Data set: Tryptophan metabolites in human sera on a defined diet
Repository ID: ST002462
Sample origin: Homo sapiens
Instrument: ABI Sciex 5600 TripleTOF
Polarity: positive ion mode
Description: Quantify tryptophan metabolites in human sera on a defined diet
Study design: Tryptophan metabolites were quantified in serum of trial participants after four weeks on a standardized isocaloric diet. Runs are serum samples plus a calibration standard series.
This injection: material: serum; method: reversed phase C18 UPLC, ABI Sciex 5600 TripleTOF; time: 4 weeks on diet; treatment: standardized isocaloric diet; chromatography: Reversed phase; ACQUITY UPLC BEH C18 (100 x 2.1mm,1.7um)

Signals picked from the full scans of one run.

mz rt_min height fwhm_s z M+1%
214.205 10.43 1.4e4 12 1 16
277.075 10.43 1.4e4 7 - -
197.176 10.43 3.9e3 12 - -
179.162 10.43 1.6e3 12 1 13
254.203 10.43 1.4e3 12 - -
161.149 10.43 1.4e3 9 1 12
213.171 10.43 1.4e3 9 - -
226.206 10.47 1.5e4 7 1 21
361.292 10.62 1.9e3 11 - -
342.307 10.77 4.2e3 7 - -
297.204 10.81 2.2e5 9 1 20
257.205 10.81 2.1e5 9 1 19
275.219 10.81 1.2e5 9 1 19
171.120 10.81 1.2e4 9 - -
328.138 10.81 9.4e3 9 - -
239.192 10.81 5.1e3 11 1 18
125.107 10.81 2.3e3 9 - -
319.190 10.81 2.2e3 7 - -
221.178 10.81 1.5e3 7 - -
315.173 10.89 3.7e3 11 - -
324.219 10.89 1.3e3 9 1 30
215.152 11.00 2.3e3 12 - -
246.182 11.00 1.9e3 11 1 22
341.236 11.00 1.5e3 18 - -
255.237 11.08 5.8e3 7 - -
277.222 11.08 4.7e3 7 - -
228.223 11.08 1.4e3 7 - -
381.285 11.12 1.7e3 14 - -
54.011 11.19 1.7e4 60 - -
257.206 11.19 1.1e4 7 - -
297.204 11.19 9.2e3 9 - -
240.224 11.19 3.1e3 14 - -
342.308 11.19 2.8e3 18 - -
283.187 11.19 2.4e3 7 - -
357.325 11.27 4.3e3 14 - -
466.377 11.35 3.0e4 9 - -
430.351 11.35 1.6e4 9 - -
412.338 11.35 1.2e4 7 - -
239.153 11.35 9.5e3 7 - -
199.155 11.35 5.3e3 9 - -
278.206 11.35 3.2e3 7 - -
125.108 11.35 1.3e3 7 - -
414.354 11.39 7.2e3 9 - -
432.367 11.39 6.8e3 7 - -
450.380 11.39 4.0e3 7 - -
375.310 11.42 6.6e3 9 - -
96.969 11.42 2.6e3 62 - -
158.978 11.42 2.2e3 62 - -
112.966 11.42 1.5e3 62 - -
311.185 11.50 1.9e3 9 - -
278.207 11.54 3.1e3 9 - -
441.267 11.54 2.3e3 18 1 37
401.268 11.54 2.0e3 16 1 20
130.979 11.54 1.3e3 62 - -
240.224 11.58 5.8e3 9 - -
336.293 11.58 2.6e3 16 - -
446.349 11.58 1.7e3 18 - -
296.294 11.58 1.5e3 21 1 26
375.310 11.62 4.9e3 14 - -
158.170 11.65 2.5e3 7 - -
229.170 11.73 1.9e4 9 1 14
355.254 11.73 1.9e4 11 - -
228.222 11.73 1.4e4 11 1 11
250.208 11.73 1.3e4 14 1 13
315.256 11.73 8.4e3 7 - -
251.156 11.73 4.4e3 9 - -
211.193 11.73 2.2e3 14 - -
266.205 11.73 1.6e3 16 - -
193.180 11.73 1.5e3 14 - -
417.390 11.81 3.8e3 7 - -
292.224 11.81 3.7e3 9 1 25
399.377 11.81 2.3e3 14 1 29
194.137 11.81 1.8e3 9 - -
383.224 11.85 5.6e3 9 - -
145.136 11.85 4.5e3 9 - -
257.101 11.85 4.1e3 7 - -
356.257 11.85 2.9e3 9 - -
411.294 11.85 2.4e3 16 - -
368.326 11.85 2.0e3 14 1 31
316.260 11.85 1.7e3 18 - -
285.101 11.85 1.7e3 9 - -
311.221 11.88 5.7e4 9 1 21
289.236 11.88 2.1e4 9 1 18
479.254 11.88 4.4e3 11 - -
185.137 11.88 1.6e3 9 - -
414.354 11.92 9.1e3 14 1 30
417.339 11.92 2.5e3 9 - -
264.225 11.96 1.9e3 9 - -
251.155 11.96 1.5e3 9 - -
455.284 12.00 6.3e3 11 1 24
336.293 12.00 2.9e3 11 - -
296.295 12.00 2.0e3 28 - -
255.190 12.00 1.7e3 14 - -
352.291 12.00 1.5e3 23 1 34
415.286 12.04 4.3e3 9 1 28
367.342 12.11 5.6e3 9 - -
271.222 12.11 2.1e3 11 - -
370.342 12.19 1.0e4 9 1 26
276.227 12.19 7.6e3 9 - -
483.320 12.19 3.7e3 11 - -
